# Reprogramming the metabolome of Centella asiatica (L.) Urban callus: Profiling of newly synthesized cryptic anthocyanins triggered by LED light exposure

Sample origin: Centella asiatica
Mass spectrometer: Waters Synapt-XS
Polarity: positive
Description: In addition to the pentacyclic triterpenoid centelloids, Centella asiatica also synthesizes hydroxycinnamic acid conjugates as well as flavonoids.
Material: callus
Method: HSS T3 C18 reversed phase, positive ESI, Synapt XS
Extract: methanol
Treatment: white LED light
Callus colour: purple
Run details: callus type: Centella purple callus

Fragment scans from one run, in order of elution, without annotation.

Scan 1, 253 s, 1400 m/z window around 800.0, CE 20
Peak|mz|Rel. Int.
1|127.0479|36
2|145.0621|41
3|231.0734|15
4|249.0603|14
5|249.0773|54
6|249.0891|47
7|312.1530|42
8|313.1646|9
9|317.1081|100
10|318.1111|9

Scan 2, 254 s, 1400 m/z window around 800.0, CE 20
Peak|mz|Rel. Int.
1|127.0486|35
2|145.0595|44
3|249.0812|65
4|312.1513|41
5|313.1330|6
6|313.1531|6
7|317.1027|100
8|318.0854|5
9|318.1086|13
10|333.0865|14

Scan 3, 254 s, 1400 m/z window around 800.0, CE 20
Peak|mz|Rel. Int.
1|127.0493|35
2|145.0603|35
3|231.0695|12
4|249.0806|61
5|312.1032|5
6|312.1509|44
7|317.0825|51
8|317.1037|100
9|318.1052|11
10|318.1250|4

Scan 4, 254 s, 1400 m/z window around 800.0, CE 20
Peak|mz|Rel. Int.
1|127.0492|33
2|145.0530|20
3|145.0619|46
4|231.0699|13
5|249.0819|74
6|250.0887|12
7|312.1272|11
8|312.1449|24
9|312.1586|23
10|317.1044|100

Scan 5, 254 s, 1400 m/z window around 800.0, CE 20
Peak|mz|Rel. Int.
1|127.0503|29
2|145.0596|54
3|249.0801|96
4|250.0860|16
5|312.1363|45
6|312.1571|60
7|313.1642|13
8|317.1069|100
9|318.1109|14
10|333.0771|10

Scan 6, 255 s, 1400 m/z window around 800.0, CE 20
Peak|mz|Rel. Int.
1|127.0401|13
2|127.0494|30
3|145.0585|34
4|249.0825|70
5|312.1133|5
6|312.1463|54
7|312.1622|32
8|317.1050|100
9|318.1082|19
10|318.1259|14

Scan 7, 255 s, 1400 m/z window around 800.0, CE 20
Peak|mz|Rel. Int.
1|127.0490|34
2|145.0625|35
3|249.0809|69
4|249.1044|9
5|312.1206|11
6|312.1556|51
7|313.1614|7
8|317.1064|100
9|318.0951|9
10|318.1180|14

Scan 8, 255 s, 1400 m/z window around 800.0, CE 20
Peak|mz|Rel. Int.
1|127.0478|31
2|145.0601|48
3|231.0762|11
4|249.0829|76
5|312.1213|13
6|312.1409|27
7|312.1553|39
8|317.1016|100
9|318.1092|19
10|470.1412|8

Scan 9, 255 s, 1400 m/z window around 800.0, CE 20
Peak|mz|Rel. Int.
1|127.0491|33
2|145.0585|54
3|249.0820|75
4|295.1247|12
5|312.1238|25
6|312.1525|54
7|312.1711|23
8|317.1053|100
9|318.1060|13
10|318.1170|25

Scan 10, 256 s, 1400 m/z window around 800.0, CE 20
Peak|mz|Rel. Int.
1|127.0492|29
2|145.0462|14
3|145.0611|47
4|249.0819|79
5|312.1282|17
6|312.1568|48
7|313.1591|10
8|317.1060|100
9|318.1133|17
10|333.0797|10

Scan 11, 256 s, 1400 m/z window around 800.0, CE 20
Peak|mz|Rel. Int.
1|127.0490|40
2|145.0582|43
3|249.0820|65
4|312.1307|27
5|312.1495|42
6|312.1651|35
7|317.0972|100
8|317.1147|91
9|318.1118|23
10|318.1227|16

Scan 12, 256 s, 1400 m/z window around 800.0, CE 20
Peak|mz|Rel. Int.
1|127.0498|37
2|145.0527|36
3|145.0623|48
4|231.0720|20
5|249.0827|75
6|312.1310|23
7|312.1541|78
8|317.0816|43
9|317.1059|100
10|318.0940|16
